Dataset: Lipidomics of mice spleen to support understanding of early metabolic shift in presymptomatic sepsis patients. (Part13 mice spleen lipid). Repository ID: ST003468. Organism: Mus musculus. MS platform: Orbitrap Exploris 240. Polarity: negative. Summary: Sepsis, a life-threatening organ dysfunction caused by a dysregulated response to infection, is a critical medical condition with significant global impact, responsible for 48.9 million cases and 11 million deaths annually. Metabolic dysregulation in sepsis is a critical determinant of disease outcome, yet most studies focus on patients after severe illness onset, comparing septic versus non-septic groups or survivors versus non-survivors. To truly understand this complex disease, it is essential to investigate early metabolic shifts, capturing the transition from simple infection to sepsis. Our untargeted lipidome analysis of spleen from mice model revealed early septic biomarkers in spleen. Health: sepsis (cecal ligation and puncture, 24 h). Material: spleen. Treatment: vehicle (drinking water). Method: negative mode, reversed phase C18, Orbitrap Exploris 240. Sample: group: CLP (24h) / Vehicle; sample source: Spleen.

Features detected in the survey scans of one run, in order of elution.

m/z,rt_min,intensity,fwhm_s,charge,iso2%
299.002,15.20,1.2e5,10,-,-
215.868,15.20,9.9e4,9,-,-
1469.947,15.22,4.2e5,5,1,-
239.060,15.26,3.9e5,4,-,-
313.078,15.26,2.5e5,4,1,14
224.027,15.26,2.2e5,4,-,-
297.047,15.26,1.6e5,4,-,-
225.025,15.26,1.6e5,4,-,-
1473.979,15.28,2.9e5,5,1,43
1423.965,15.41,2.2e5,5,1,39
239.060,15.42,2.9e5,5,-,-
224.027,15.42,1.1e5,4,-,-
297.047,15.42,1.0e5,4,-,-
1471.962,15.45,2.8e5,5,1,-
1475.995,15.48,3.3e5,6,1,51
207.837,15.53,1.3e5,7,-,-
223.028,15.58,4.9e5,4,-,-
1451.996,15.66,3.8e5,5,1,49
1425.980,15.66,1.0e5,6,1,43
1473.978,15.67,1.2e5,5,1,-
1478.011,15.70,1.7e5,5,1,51
223.028,15.73,3.6e5,5,-,-
1053.885,16.53,2.6e5,4,1,33
502.138,16.86,1.4e5,275,-,-
493.242,16.86,1.2e5,148,-,-
919.708,16.88,1.1e5,9,1,44
377.273,16.89,1.4e5,237,-,-
261.892,18.97,2.0e5,313,-,-
263.889,19.08,1.4e5,261,-,-
323.909,20.12,1.3e5,203,-,-
394.891,20.18,1.2e5,3,-,-
296.890,20.36,1.2e5,208,-,-
459.884,20.41,1.0e5,114,-,-
393.172,20.43,1.1e5,253,-,-
379.156,20.45,1.0e5,232,-,-
391.897,20.56,1.1e5,116,-,-
299.919,20.68,1.2e5,176,-,-
265.951,20.75,2.1e5,192,-,-
401.925,20.81,1.8e5,151,-,-
394.891,20.85,1.2e5,3,-,-
212.911,20.88,1.1e5,93,-,-
333.938,20.89,2.4e5,165,-,-
367.906,20.90,2.4e5,141,-,-
231.932,20.91,2.2e5,184,-,-
308.917,20.97,1.2e5,103,-,-
240.929,20.97,1.2e5,136,-,-
238.932,20.98,3.5e5,182,-,-
510.881,20.99,2.8e5,86,-,-
374.906,20.99,2.4e5,124,-,-
537.901,20.99,1.5e5,101,-,-
435.894,20.99,1.3e5,120,-,-
512.878,20.99,1.2e5,18,-,-
352.911,20.99,1.2e5,7,-,-
580.866,20.99,1.1e5,12,-,-
306.919,21.00,4.3e5,145,-,-
578.869,21.00,3.4e5,33,-,-
442.894,21.00,2.8e5,110,-,-
646.856,21.00,2.6e5,8,-,-
714.843,21.00,2.3e5,7,-,-
215.868,21.00,1.7e5,9,-,-
469.913,21.00,1.6e5,106,-,-
662.834,21.00,1.5e5,9,-,-
605.888,21.00,1.4e5,65,-,-
217.865,21.00,1.2e5,13,-,-
673.875,21.00,1.1e5,66,-,-
648.853,21.00,1.1e5,7,-,-
809.846,21.00,9.9e4,7,-,-
575.863,21.01,2.1e5,4,-,-
711.838,21.01,2.1e5,5,-,-
507.876,21.01,2.0e5,9,-,-
779.824,21.01,1.7e5,5,-,-
850.818,21.01,1.4e5,5,1,51
503.881,21.01,1.3e5,97,-,-
918.805,21.01,1.1e5,5,-,-
235.926,21.02,7.9e5,9,1,-
792.859,21.02,4.8e5,5,1,-
566.903,21.02,4.7e5,6,1,18
536.884,21.02,4.2e5,6,-,-
371.901,21.02,3.9e5,10,-,-
702.877,21.02,3.4e5,5,1,18
439.888,21.02,3.2e5,7,-,-
643.850,21.02,2.7e5,5,-,-
343.994,21.02,2.5e5,14,-,-
928.834,21.02,2.3e5,4,-,-
770.865,21.02,2.3e5,6,1,25
782.830,21.02,2.0e5,6,-,-
906.840,21.02,1.5e5,5,-,-
824.807,21.02,1.4e5,4,-,-
798.809,21.02,1.4e5,7,-,-
1002.771,21.02,1.4e5,4,-,-
866.796,21.02,1.4e5,7,1,-
915.799,21.02,1.3e5,6,1,-
795.799,21.02,1.2e5,7,-,-
847.811,21.02,1.1e5,6,-,-
757.833,21.02,1.1e5,5,1,-
203.074,21.02,1.1e5,7,-,-
1074.764,21.02,1.0e5,8,-,-
724.872,21.03,6.7e5,6,1,-
604.871,21.03,5.2e5,6,-,-
672.858,21.03,4.7e5,4,-,-
786.841,21.03,4.6e5,6,1,-
740.846,21.03,3.9e5,5,-,-
430.928,21.03,3.9e5,8,1,16
634.890,21.03,3.7e5,7,1,25
860.847,21.03,3.4e5,5,-,-
498.915,21.03,3.2e5,7,1,-
808.833,21.03,3.1e5,5,-,-
876.821,21.03,2.7e5,5,1,-
854.828,21.03,2.7e5,6,1,-
203.087,21.03,2.5e5,9,-,-
944.808,21.03,2.0e5,5,1,-
922.816,21.03,1.9e5,6,1,-
400.909,21.03,1.7e5,6,-,-
838.853,21.03,1.7e5,5,1,-
990.805,21.03,1.6e5,6,-,-
996.821,21.03,1.4e5,5,-,-
934.781,21.03,1.4e5,5,-,-
730.821,21.03,1.4e5,8,-,-
1012.795,21.03,1.3e5,4,-,-
530.867,21.03,1.3e5,11,-,-
688.833,21.03,1.2e5,5,-,-
620.845,21.03,1.2e5,6,-,-
1006.777,21.03,1.1e5,5,-,-
1070.758,21.03,1.0e5,3,-,-
832.835,21.03,1.0e5,8,-,-
1126.777,21.03,1.0e5,3,-,-
974.829,21.03,9.9e4,3,-,-
582.880,21.04,6.7e5,7,1,-
650.867,21.04,5.6e5,6,1,-
514.893,21.04,5.6e5,7,1,-
718.854,21.04,4.2e5,6,1,12
446.905,21.04,4.0e5,10,-,-
468.897,21.04,3.1e5,6,-,-
802.816,21.04,2.0e5,5,1,-
666.841,21.04,1.9e5,8,-,-
870.802,21.04,1.7e5,5,1,-
332.922,21.04,1.6e5,6,-,-
938.791,21.04,1.5e5,5,-,-
1058.791,21.04,1.3e5,4,-,-
756.820,21.04,1.2e5,3,-,-
776.815,21.04,1.1e5,8,-,-
892.796,21.04,1.1e5,5,1,67
984.787,21.04,1.1e5,5,-,-
954.765,21.04,1.1e5,3,-,-
378.918,21.05,6.8e5,11,-,-
598.854,21.05,1.9e5,7,-,-
734.829,21.05,1.9e5,7,-,-
780.825,21.05,1.5e5,9,-,-
848.812,21.05,1.2e5,8,-,-
458.880,21.05,1.2e5,5,-,-
764.847,21.05,1.1e5,7,-,-
322.904,21.06,1.4e5,8,-,-
628.874,21.06,1.4e5,9,1,-
390.892,21.06,1.4e5,7,-,-
844.801,21.06,1.2e5,7,-,-
996.759,21.06,1.2e5,4,-,-
928.772,21.06,1.1e5,9,-,-
254.917,21.08,1.8e5,9,-,-
560.886,21.08,1.4e5,13,1,20
712.838,21.08,1.4e5,12,-,-
526.867,21.08,1.3e5,5,-,-
696.860,21.08,1.3e5,9,-,-
708.828,21.08,1.1e5,9,-,-
792.796,21.08,1.0e5,6,-,-
394.891,21.08,1.0e5,13,-,-
310.931,21.09,3.6e5,18,1,-
644.850,21.10,1.8e5,14,-,-
420.841,21.11,1.8e5,5,-,-
492.898,21.11,1.1e5,17,-,-
488.828,21.11,1.0e5,5,-,-
576.863,21.14,1.8e5,17,1,-
424.911,21.15,1.3e5,21,-,-
272.959,21.20,1.3e5,21,-,-
356.923,21.21,1.0e5,22,-,-
508.876,21.22,2.0e5,24,-,-
706.821,21.28,1.1e5,13,-,-
554.869,21.32,1.1e5,18,-,-
249.978,21.42,6.8e5,5,1,-
225.897,21.42,5.2e5,5,-,-
239.949,21.42,4.5e5,5,-,-
205.988,21.42,1.4e5,5,-,-
352.853,21.46,2.5e5,3,-,-
227.894,21.46,1.6e5,5,-,-
241.946,21.46,1.5e5,5,-,-
